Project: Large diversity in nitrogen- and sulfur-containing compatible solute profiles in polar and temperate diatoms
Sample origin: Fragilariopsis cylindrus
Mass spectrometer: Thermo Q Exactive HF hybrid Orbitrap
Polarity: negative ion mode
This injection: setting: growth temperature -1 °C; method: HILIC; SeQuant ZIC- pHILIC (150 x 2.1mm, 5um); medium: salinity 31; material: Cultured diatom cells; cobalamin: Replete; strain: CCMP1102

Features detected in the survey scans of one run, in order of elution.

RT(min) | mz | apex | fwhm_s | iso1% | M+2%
8.02 | 135.894 | 2.6e5 | 52 | - | -
8.02 | 121.028 | 2.1e5 | 51 | - | -
8.02 | 273.073 | 1.7e5 | 12 | - | -
8.02 | 175.072 | 8.5e4 | 19 | - | -
8.02 | 216.098 | 6.8e4 | 7 | - | -
8.02 | 126.986 | 5.9e4 | 4 | - | -
8.04 | 303.050 | 1.3e5 | 14 | - | -
8.04 | 88.039 | 7.2e4 | 17 | - | -
8.05 | 60.979 | 1.3e5 | 14 | - | -
8.05 | 146.071 | 8.8e4 | 17 | - | -
8.05 | 105.018 | 8.6e4 | 24 | - | -
8.05 | 148.952 | 6.7e4 | 23 | - | -
8.05 | 79.956 | 6.6e4 | 16 | - | -
8.05 | 154.087 | 5.9e4 | 13 | - | -
8.05 | 227.201 | 5.8e4 | 17 | - | -
8.07 | 204.086 | 1.9e5 | 22 | - | -
8.07 | 311.169 | 1.0e5 | 32 | - | -
8.07 | 138.859 | 5.2e4 | 7 | - | -
8.08 | 312.909 | 1.7e5 | 19 | - | -
8.08 | 311.047 | 1.5e5 | 15 | - | -
8.08 | 95.975 | 9.2e4 | 23 | - | -
8.08 | 136.877 | 7.1e4 | 15 | - | -
8.10 | 210.931 | 3.7e5 | 18 | - | -
8.10 | 168.836 | 9.3e4 | 32 | - | -
8.10 | 184.020 | 8.0e4 | 30 | - | -
8.10 | 199.170 | 7.8e4 | 24 | - | -
8.11 | 209.934 | 1.1e5 | 15 | - | -
8.11 | 74.024 | 1.1e5 | 28 | - | -
8.11 | 116.049 | 9.1e4 | 15 | - | -
8.11 | 101.023 | 7.3e4 | 35 | - | -
8.11 | 314.906 | 6.9e4 | 15 | - | -
8.11 | 177.859 | 6.7e4 | 4 | - | -
8.13 | 132.867 | 6.9e5 | 49 | - | -
8.13 | 61.017 | 4.4e5 | 6 | - | -
8.13 | 121.051 | 4.0e5 | 6 | - | -
8.13 | 92.024 | 3.9e5 | 4 | - | -
8.13 | 163.062 | 3.0e5 | 7 | - | -
8.13 | 110.035 | 2.3e5 | 4 | - | -
8.13 | 65.997 | 1.5e5 | 15 | - | -
8.13 | 149.046 | 1.4e5 | 8 | - | -
8.13 | 125.035 | 1.2e5 | 13 | - | -
8.13 | 137.035 | 6.8e4 | 7 | - | -
8.13 | 116.034 | 5.1e4 | 15 | - | -
8.16 | 172.957 | 1.3e5 | 30 | - | -
8.16 | 258.921 | 1.1e5 | 32 | - | -
8.16 | 152.883 | 7.6e4 | 13 | - | -
8.16 | 63.999 | 7.0e4 | 8 | - | -
8.16 | 96.984 | 5.8e4 | 7 | - | -
8.17 | 330.919 | 1.4e5 | 28 | - | -
8.17 | 61.006 | 9.8e4 | 13 | - | -
8.17 | 115.075 | 8.4e4 | 49 | - | -
8.17 | 110.898 | 5.8e4 | 10 | - | -
8.19 | 61.001 | 6.4e5 | 12 | - | -
8.19 | 61.027 | 1.5e5 | 19 | - | -
8.19 | 239.059 | 1.4e5 | 24 | - | -
8.19 | 288.909 | 1.4e5 | 16 | - | -
8.19 | 332.916 | 7.6e4 | 30 | - | -
8.19 | 154.946 | 5.9e4 | 6 | - | -
8.20 | 286.912 | 3.1e5 | 27 | - | -
8.20 | 96.921 | 2.4e5 | 31 | - | -
8.20 | 169.098 | 1.8e5 | 33 | - | -
8.22 | 232.925 | 2.3e5 | 21 | - | -
8.22 | 180.859 | 8.2e4 | 33 | - | -
8.22 | 172.007 | 6.5e4 | 7 | - | -
8.23 | 61.004 | 2.5e5 | 4 | - | -
8.23 | 325.184 | 8.6e4 | 19 | - | -
8.23 | 61.010 | 8.6e4 | 16 | - | -
8.23 | 115.039 | 7.5e4 | 55 | - | -
8.23 | 122.975 | 6.6e4 | 9 | - | -
8.23 | 287.912 | 6.3e4 | 9 | - | -
8.25 | 246.057 | 5.0e5 | 87 | 9 | -
8.25 | 65.013 | 3.5e5 | 5 | - | -
8.25 | 114.019 | 1.1e5 | 21 | - | -
8.25 | 213.074 | 9.0e4 | 7 | - | -
8.25 | 174.860 | 7.0e4 | 9 | - | -
8.26 | 60.983 | 5.3e5 | 10 | - | -
8.26 | 97.972 | 6.9e4 | 5 | - | -
8.26 | 133.886 | 6.8e4 | 20 | - | -
8.26 | 364.945 | 4.4e4 | 8 | - | -
8.28 | 61.017 | 4.9e5 | 6 | - | -
8.29 | 60.869 | 2.6e5 | 12 | - | -
8.31 | 60.967 | 4.0e5 | 7 | - | -
8.31 | 60.974 | 8.7e4 | 36 | - | -
8.31 | 146.024 | 5.4e4 | 11 | - | -
8.32 | 147.067 | 2.1e5 | 8 | - | -
8.32 | 108.901 | 1.0e5 | 36 | - | -
8.32 | 96.056 | 6.2e4 | 11 | - | -
8.32 | 99.008 | 5.6e4 | 6 | - | -
8.32 | 364.890 | 4.7e4 | 9 | - | -
8.34 | 172.028 | 6.4e4 | 10 | - | -
8.36 | 161.083 | 5.4e4 | 18 | - | -
8.36 | 110.898 | 5.4e4 | 9 | - | -
8.36 | 172.830 | 5.3e4 | 16 | - | -
8.37 | 60.869 | 2.5e5 | 8 | - | -
8.37 | 157.907 | 1.8e5 | 36 | - | -
8.37 | 239.106 | 6.7e4 | 18 | - | -
8.39 | 145.051 | 5.1e5 | 7 | - | -
8.39 | 120.056 | 4.7e5 | 7 | - | -
8.39 | 130.040 | 3.7e5 | 6 | - | -
8.39 | 171.067 | 3.3e5 | 4 | - | -
